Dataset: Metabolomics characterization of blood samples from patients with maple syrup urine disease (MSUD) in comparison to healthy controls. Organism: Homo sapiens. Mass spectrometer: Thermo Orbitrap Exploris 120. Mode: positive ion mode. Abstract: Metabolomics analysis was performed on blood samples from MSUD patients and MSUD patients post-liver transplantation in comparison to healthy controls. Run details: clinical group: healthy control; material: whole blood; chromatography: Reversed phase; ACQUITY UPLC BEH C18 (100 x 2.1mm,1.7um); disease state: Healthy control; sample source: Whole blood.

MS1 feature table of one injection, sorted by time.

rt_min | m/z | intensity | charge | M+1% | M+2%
0.89 | 77.0223 | 3.0e5 | - | - | -
0.89 | 655.1547 | 2.5e5 | - | - | -
0.89 | 84.0450 | 2.2e5 | - | - | -
0.89 | 434.5025 | 1.9e5 | - | - | -
0.89 | 77.2738 | 1.9e5 | - | - | -
0.89 | 364.1714 | 1.9e5 | - | - | -
0.89 | 91.0276 | 1.4e5 | - | - | -
0.89 | 250.0380 | 1.4e5 | - | - | -
0.89 | 147.0305 | 1.1e5 | - | - | -
0.89 | 626.9622 | 1.1e5 | - | - | -
0.89 | 102.1279 | 1.2e6 | - | - | -
0.89 | 166.0723 | 9.1e5 | - | - | -
0.89 | 307.0839 | 5.0e5 | - | - | -
0.89 | 245.0591 | 5.0e5 | - | - | -
0.89 | 231.0975 | 4.7e5 | - | - | -
0.89 | 412.1385 | 4.4e5 | - | - | -
0.89 | 234.0972 | 4.2e5 | - | - | -
0.89 | 151.0577 | 3.6e5 | - | - | -
0.89 | 251.0695 | 3.3e5 | - | - | -
0.89 | 960.1775 | 2.3e5 | - | - | -
0.89 | 653.1217 | 2.3e5 | - | - | -
0.89 | 311.0837 | 2.3e5 | - | - | -
0.89 | 366.1440 | 2.1e5 | - | - | -
0.89 | 173.5225 | 1.9e5 | - | - | -
0.89 | 254.5891 | 1.8e5 | - | - | -
0.89 | 274.1576 | 1.5e5 | - | - | -
0.89 | 201.0870 | 1.4e5 | - | - | -
0.89 | 76.0221 | 1.3e5 | - | - | -
0.89 | 653.0937 | 6.7e5 | 1 | 26 | -
0.89 | 157.0132 | 3.6e5 | - | - | -
0.89 | 346.0377 | 3.4e5 | - | - | -
0.89 | 364.1172 | 2.5e5 | - | - | -
0.89 | 139.0026 | 2.1e5 | - | - | -
0.89 | 302.1349 | 2.1e5 | - | - | -
0.89 | 244.1656 | 1.7e5 | - | - | -
0.89 | 274.1399 | 1.6e5 | - | - | -
0.89 | 332.0684 | 1.3e5 | - | - | -
0.89 | 255.2318 | 1.0e5 | - | - | -
0.90 | 215.1390 | 4.8e5 | - | - | -
0.90 | 637.1576 | 2.8e5 | - | - | -
0.90 | 214.6469 | 2.7e5 | - | - | -
0.90 | 215.0662 | 2.4e5 | - | - | -
0.90 | 152.0706 | 1.3e5 | - | - | -
0.90 | 261.0090 | 1.2e5 | - | - | -
0.90 | 369.2244 | 1.1e5 | - | - | -
0.90 | 129.0184 | 1.2e6 | - | - | -
0.90 | 147.0288 | 5.9e5 | - | - | -
0.90 | 175.0237 | 4.8e5 | 1 | 16 | -
0.90 | 346.0469 | 4.4e5 | - | - | -
0.90 | 193.0342 | 3.3e5 | - | - | -
0.90 | 242.9824 | 3.1e5 | - | - | -
0.90 | 263.1601 | 2.9e5 | - | - | -
0.90 | 230.9901 | 2.2e5 | - | - | -
0.90 | 538.0651 | 2.0e5 | - | - | -
0.90 | 287.9799 | 1.7e5 | - | - | -
0.90 | 187.1077 | 1.6e5 | - | - | -
0.90 | 335.9774 | 1.5e5 | - | - | -
0.91 | 210.0608 | 1.5e6 | 1 | 8 | -
0.91 | 215.0162 | 1.5e6 | - | - | -
0.91 | 175.1077 | 7.2e5 | - | - | -
0.91 | 189.1234 | 2.4e5 | - | - | -
0.91 | 218.1135 | 1.5e5 | - | - | -
0.91 | 409.9097 | 1.2e5 | - | - | -
0.91 | 311.1234 | 1.1e5 | - | - | -
0.91 | 293.0869 | 4.9e5 | - | - | -
0.91 | 153.0407 | 3.6e5 | - | - | -
0.91 | 145.5128 | 2.5e5 | - | - | -
0.91 | 172.1332 | 2.2e5 | - | - | -
0.91 | 154.5181 | 1.9e5 | - | - | -
0.91 | 366.0967 | 1.9e5 | - | - | -
0.91 | 383.1384 | 1.6e5 | - | - | -
0.91 | 276.9867 | 1.3e5 | - | - | -
0.91 | 291.0822 | 1.3e5 | - | - | -
0.91 | 689.0701 | 1.3e5 | - | - | -
0.91 | 638.1288 | 1.2e5 | - | - | -
0.91 | 288.1556 | 1.1e5 | - | - | -
0.91 | 289.9809 | 1.1e5 | - | - | -
0.92 | 182.1036 | 4.4e5 | - | - | -
0.92 | 307.1499 | 1.6e5 | - | - | -
0.92 | 352.1172 | 1.5e5 | - | - | -
0.92 | 194.6313 | 1.3e5 | - | - | -
0.92 | 246.1449 | 1.2e5 | - | - | -
0.92 | 134.0449 | 1.0e5 | - | - | -
0.92 | 278.5724 | 7.3e5 | 2 | 26 | -
0.92 | 139.0502 | 2.5e5 | - | - | -
0.92 | 160.1332 | 2.4e5 | - | - | -
0.92 | 300.1210 | 2.3e5 | - | - | -
0.92 | 202.1437 | 1.7e5 | - | - | -
0.92 | 194.1175 | 1.6e5 | - | - | -
0.92 | 372.5450 | 1.2e5 | - | - | -
0.93 | 256.0816 | 2.3e5 | - | - | -
0.93 | 208.6106 | 5.0e5 | 2 | 18 | -
0.93 | 166.0532 | 4.7e5 | - | - | -
0.93 | 238.0710 | 2.2e5 | - | - | -
0.93 | 295.0776 | 1.2e5 | - | - | -
0.93 | 470.1440 | 9.6e5 | 1 | 22 | -
0.93 | 293.0891 | 3.9e5 | - | - | -
0.93 | 342.6015 | 1.7e5 | 2 | 27 | -
0.93 | 416.2141 | 1.1e5 | - | - | -
0.94 | 314.0846 | 3.1e5 | - | - | -
